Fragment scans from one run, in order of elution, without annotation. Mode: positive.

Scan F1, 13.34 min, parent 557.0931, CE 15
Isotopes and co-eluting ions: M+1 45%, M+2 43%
135.0045 25
149.0162 30
158.0376 37
158.9630 80
162.0477 30
176.0424 51
176.0649 48
200.1330 23
218.1261 30
226.9499 100
268.8454 43
289.1416 24
295.0364 26
335.1227 44
363.1140 80
379.2056 33
414.1076 41
437.1544 24
491.2937 42
502.8840 23
505.0887 27
557.0856 73

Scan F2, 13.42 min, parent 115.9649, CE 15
106.7408 100

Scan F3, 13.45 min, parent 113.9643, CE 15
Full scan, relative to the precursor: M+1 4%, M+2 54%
100.9452 84
102.8765 79
106.0663 79
113.9680 100

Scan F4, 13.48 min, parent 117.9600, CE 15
118.0880 100

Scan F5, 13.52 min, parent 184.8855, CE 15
101.9494 52
101.9531 53
101.9797 55
102.9555 47
104.8916 45
106.9926 66
112.9446 100
121.1237 50
145.0379 53
149.8828 84
152.1161 58
176.9265 66
182.0261 79

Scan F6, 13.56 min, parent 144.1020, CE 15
101.9622 18
102.0129 26
103.9602 25
104.9632 18
105.9553 46
121.9652 25
144.1027 100

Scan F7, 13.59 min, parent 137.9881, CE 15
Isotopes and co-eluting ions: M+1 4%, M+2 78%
104.1309 52
112.1511 95
123.1209 73
134.9316 100

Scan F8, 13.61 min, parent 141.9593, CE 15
103.9558 100

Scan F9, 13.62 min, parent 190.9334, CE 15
107.0491 35
111.9682 100
123.9715 38
130.9663 52
133.9060 45
133.9312 57
152.9084 35
162.0895 70

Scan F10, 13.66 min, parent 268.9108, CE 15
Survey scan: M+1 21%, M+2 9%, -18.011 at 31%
116.9318 13
132.9028 11
137.9854 17
139.8634 16
141.0678 14
149.9108 14
150.9173 25
156.8891 16
167.8725 16
172.8610 22
173.8707 17
174.9086 22
176.0932 100
180.8736 12
185.1834 33
191.8647 17
198.9310 12
199.9269 11
211.1332 12
241.1022 18
256.2510 12
263.0442 18

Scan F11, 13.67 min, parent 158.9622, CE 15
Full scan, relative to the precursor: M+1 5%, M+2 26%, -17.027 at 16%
121.9596 100
130.0720 70

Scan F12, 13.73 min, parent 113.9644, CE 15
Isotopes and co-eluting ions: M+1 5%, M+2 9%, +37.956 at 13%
102.5185 100
104.2401 88
108.7381 90

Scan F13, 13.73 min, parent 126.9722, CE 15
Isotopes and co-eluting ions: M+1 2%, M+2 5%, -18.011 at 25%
120.2015 100

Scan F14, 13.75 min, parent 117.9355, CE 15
114.0424 100
114.2976 56

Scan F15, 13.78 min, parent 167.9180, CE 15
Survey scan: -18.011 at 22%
110.8447 31
112.9534 42
112.9580 51
113.9655 100
126.0603 33
127.0961 32

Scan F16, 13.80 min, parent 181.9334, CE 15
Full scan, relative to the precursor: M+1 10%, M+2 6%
100.9309 51
100.9573 40
112.9557 47
118.9438 100
132.9017 43

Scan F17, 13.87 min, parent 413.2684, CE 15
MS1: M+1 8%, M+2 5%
223.8765 33
242.8163 30
249.8387 62
256.8283 31
260.7669 30
264.8022 43
274.7626 34
276.8083 33
276.8205 33
280.7888 41
284.1167 31
301.3057 33
311.8369 65
313.8163 34
322.8953 57
327.8082 46
331.6925 59
335.7589 39
339.8381 100
361.8105 35
377.7768 48
413.2686 35

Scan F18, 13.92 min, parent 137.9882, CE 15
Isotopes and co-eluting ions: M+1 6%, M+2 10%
106.0092 95
109.0048 67
121.9909 100
123.9531 63

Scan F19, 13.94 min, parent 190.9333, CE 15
111.9668 44
132.9050 41
135.0426 59
139.9083 100

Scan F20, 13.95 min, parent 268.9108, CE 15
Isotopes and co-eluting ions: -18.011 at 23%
116.1038 28
132.9054 100
133.9147 14
138.9654 14
143.8574 34
148.9219 24
149.9066 20
150.9142 52
151.9242 20
167.9178 18
168.9220 17
169.8714 16
180.9264 16
190.8742 14
192.8733 15
196.8768 17
197.9503 20
210.8770 16
212.8791 17
213.8957 30
219.8463 18
261.8863 17

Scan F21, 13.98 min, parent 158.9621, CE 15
103.0131 49
151.8050 74
152.2865 100

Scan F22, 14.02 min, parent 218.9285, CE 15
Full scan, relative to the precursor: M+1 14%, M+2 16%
114.9597 11
116.9498 8
118.9227 50
130.9782 20
132.9048 30
133.9122 100
136.9323 52
137.1268 14
137.9623 10
144.9048 9
148.9151 8
151.0273 26
151.9195 13
151.9245 30
164.9861 13
168.9269 10
176.9801 11
202.0800 14
202.8379 8

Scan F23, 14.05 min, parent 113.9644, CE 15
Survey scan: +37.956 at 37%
103.6023 80
105.5197 100
109.7832 80

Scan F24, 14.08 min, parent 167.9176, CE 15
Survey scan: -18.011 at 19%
112.9557 78
126.9438 22
128.0656 21
128.9710 22
130.9684 100

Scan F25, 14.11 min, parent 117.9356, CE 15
101.5102 62
102.1122 100
111.6563 53
114.8558 70

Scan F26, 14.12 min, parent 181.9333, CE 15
137.0577 100
146.9202 100
166.9829 50

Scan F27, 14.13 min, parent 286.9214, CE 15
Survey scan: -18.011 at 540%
128.8731 5
132.9062 6
150.9159 6
157.8982 7
166.9337 5
168.9225 7
169.9050 6
172.8634 8
180.8892 8
193.8673 9
199.9445 6
201.0067 4
207.8719 5
209.8736 100
210.8735 15
211.8630 6
211.8723 10
212.8699 11
217.8370 5
227.8853 29
245.8933 11
248.8692 5

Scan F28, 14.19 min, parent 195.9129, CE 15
106.9267 20
112.9901 20
113.9652 16
115.9634 18
120.9507 27
120.9554 100
121.9524 42
142.9508 25
146.9388 25
146.9940 19
155.1191 45
162.2003 17

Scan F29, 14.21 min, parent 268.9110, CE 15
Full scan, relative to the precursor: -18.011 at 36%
132.9071 34
133.9059 66
148.9221 100
149.9073 80
150.9156 69
155.8580 29
156.8622 43
157.9398 41
167.9365 27
168.9295 47
172.8627 26
180.8617 72
193.9157 52
197.8830 26
204.8366 29
209.9361 69
210.8823 100
210.9142 34
211.1242 31
223.8900 28
228.9078 29
254.8393 30

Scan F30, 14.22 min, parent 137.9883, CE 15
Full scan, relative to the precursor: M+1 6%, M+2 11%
121.8122 100

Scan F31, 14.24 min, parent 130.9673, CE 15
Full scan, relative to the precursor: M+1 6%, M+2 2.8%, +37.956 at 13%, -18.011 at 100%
108.0387 100
116.8466 74
118.0665 71
120.9004 68
125.9054 48

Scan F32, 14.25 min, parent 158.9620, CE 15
138.4326 100
144.6518 49
147.5556 91
150.9132 44

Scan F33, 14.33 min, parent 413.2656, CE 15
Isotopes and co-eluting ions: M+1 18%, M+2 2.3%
171.8549 46
217.8047 44
233.8645 56
238.0677 54
248.8329 96
249.8339 93
250.8192 64
251.7645 74
262.7642 44
262.8208 56
265.8296 40
292.3013 100
292.8180 40
301.1456 56
311.8112 64
311.8391 76
315.2285 74
329.0690 42
339.8265 43
371.7803 54
404.4526 42
404.7045 60

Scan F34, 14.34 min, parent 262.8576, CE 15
109.0666 9
132.9012 20
133.9105 65
133.9153 13
134.9118 12
137.9974 12
150.9104 8
151.9229 100
152.9804 10
156.8921 22
157.8928 9
171.9395 6
185.8809 10
185.9128 10
187.8348 6
200.8921 11
201.8351 7
204.9862 8
209.8757 30
211.8771 7
219.9006 11
223.9093 9

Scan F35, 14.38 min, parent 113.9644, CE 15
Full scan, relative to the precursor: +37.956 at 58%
109.9187 100

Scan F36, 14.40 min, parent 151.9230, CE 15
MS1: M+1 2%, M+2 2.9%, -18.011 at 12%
110.0376 26
113.9642 100
114.0815 26
114.9653 22
131.9756 28
145.0318 20

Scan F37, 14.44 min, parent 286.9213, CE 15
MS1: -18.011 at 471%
114.0727 6
114.0990 7
146.0265 5
150.9178 6
172.8655 7
184.8276 6
209.8745 100
210.8717 8
210.8814 8
211.8698 8
227.8809 25
227.8863 21
228.8835 6
229.8727 11
232.1398 7
247.8855 7
250.9009 8
251.8999 7
268.1862 7
272.7286 9
280.9212 5
284.8191 7

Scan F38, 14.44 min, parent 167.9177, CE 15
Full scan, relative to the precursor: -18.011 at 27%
110.9600 98
112.9578 95
116.9338 75
129.9347 75
138.8426 90
157.9805 80
164.1348 100

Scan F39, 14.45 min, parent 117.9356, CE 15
110.0061 46
116.0502 100

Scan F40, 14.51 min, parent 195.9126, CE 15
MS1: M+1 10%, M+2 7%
106.0385 44
113.9651 30
118.9206 68
120.9576 25
128.0830 36
134.8920 32
138.9645 100
161.9414 41
166.1468 24
169.1134 32
173.1894 27
182.8966 24

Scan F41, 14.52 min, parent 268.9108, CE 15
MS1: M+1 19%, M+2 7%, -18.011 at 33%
118.9135 36
130.9110 37
132.9040 49
135.1200 61
152.9117 52
154.9015 37
158.8600 41
169.8681 45
184.7905 40
187.8944 39
192.8687 39
194.9306 44
198.9360 44
208.8752 100
209.8713 32
210.8767 62
210.8822 62
214.8863 44
216.8322 44
216.8785 41
230.8815 43
246.9023 47

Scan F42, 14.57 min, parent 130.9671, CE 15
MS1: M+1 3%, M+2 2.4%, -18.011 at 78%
114.6796 41
118.2502 92
119.7609 100
122.7907 46

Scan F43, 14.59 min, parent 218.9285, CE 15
107.9510 43
115.0574 42
118.9203 71
120.0554 27
131.9166 39
133.9134 31
136.0244 19
136.9317 100
143.0753 22
146.0840 21
150.9134 30
153.9200 26
203.0851 19

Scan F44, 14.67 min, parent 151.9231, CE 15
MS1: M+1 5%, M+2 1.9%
113.9684 100

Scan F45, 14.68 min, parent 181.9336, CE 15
130.1055 100
144.9647 57
147.9136 54
163.0642 57

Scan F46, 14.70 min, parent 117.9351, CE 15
107.7314 100
108.0415 50

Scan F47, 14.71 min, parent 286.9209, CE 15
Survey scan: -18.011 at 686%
118.9212 4
133.9059 4
135.1713 5
149.9057 4
174.8982 5
184.9480 6
189.8717 8
190.8965 5
192.8715 15
201.7976 4
201.8272 3
209.8747 100
210.8730 8
211.8742 12
211.8808 4
212.8745 3
227.8844 13
228.8906 6
229.8729 10
229.8816 3
245.8941 5

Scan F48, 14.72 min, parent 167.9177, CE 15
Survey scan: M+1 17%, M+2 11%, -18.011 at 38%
112.9543 100

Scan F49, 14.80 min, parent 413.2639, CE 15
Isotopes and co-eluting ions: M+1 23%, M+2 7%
212.8871 39
223.1507 60
248.8318 39
249.8342 84
263.9073 56
284.7998 31
293.8265 58
301.2598 69
304.7574 32
308.9889 37
309.8636 56
310.8325 39
317.9476 31
320.2684 32
326.7941 40
331.7981 44
339.8267 98
349.7355 100
355.7593 35
355.7990 35
357.7600 37
372.7732 40

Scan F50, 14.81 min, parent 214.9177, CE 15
118.9230 59
130.9263 66
132.9062 90
136.9334 100
140.9168 49
187.8557 66

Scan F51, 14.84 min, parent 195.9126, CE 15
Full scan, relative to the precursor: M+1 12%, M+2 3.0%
108.0532 73
113.9646 29
121.0763 65
125.8394 47
136.9311 100
138.0703 43
138.8890 29
139.9792 39
140.9579 29
148.8503 53
156.9605 83
158.0849 37
178.8920 57
181.9361 51
195.9163 29

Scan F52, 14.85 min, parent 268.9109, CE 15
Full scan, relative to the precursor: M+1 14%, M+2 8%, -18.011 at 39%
112.9003 23
127.9015 32
132.9054 59
150.9162 26
157.8134 67
166.9345 74
167.9394 25
170.9893 37
184.8811 26
184.9435 81
192.8699 48
205.8940 42
209.9426 35
210.8812 100
212.8022 40
218.8776 30
219.8444 32
228.8852 29
228.8913 37
229.8213 41
230.8915 33
267.0003 32

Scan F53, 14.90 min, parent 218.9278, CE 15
102.9267 23
107.0178 16
118.9198 11
123.0808 10
128.0617 20
131.9173 13
132.9058 28
133.9088 18
133.9133 100
136.9331 41
138.9644 11
150.9163 15
151.9221 27
164.9029 11
169.9392 27
169.9830 11
180.9728 17
182.1012 20
202.0502 13

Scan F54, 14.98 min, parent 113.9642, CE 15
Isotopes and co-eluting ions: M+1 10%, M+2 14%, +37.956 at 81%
114.4377 100

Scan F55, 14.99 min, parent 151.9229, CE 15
152.0797 100

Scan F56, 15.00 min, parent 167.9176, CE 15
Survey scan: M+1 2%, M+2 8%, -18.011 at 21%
113.9677 59
152.0271 100

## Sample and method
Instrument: Waters SYNAPT G2-S
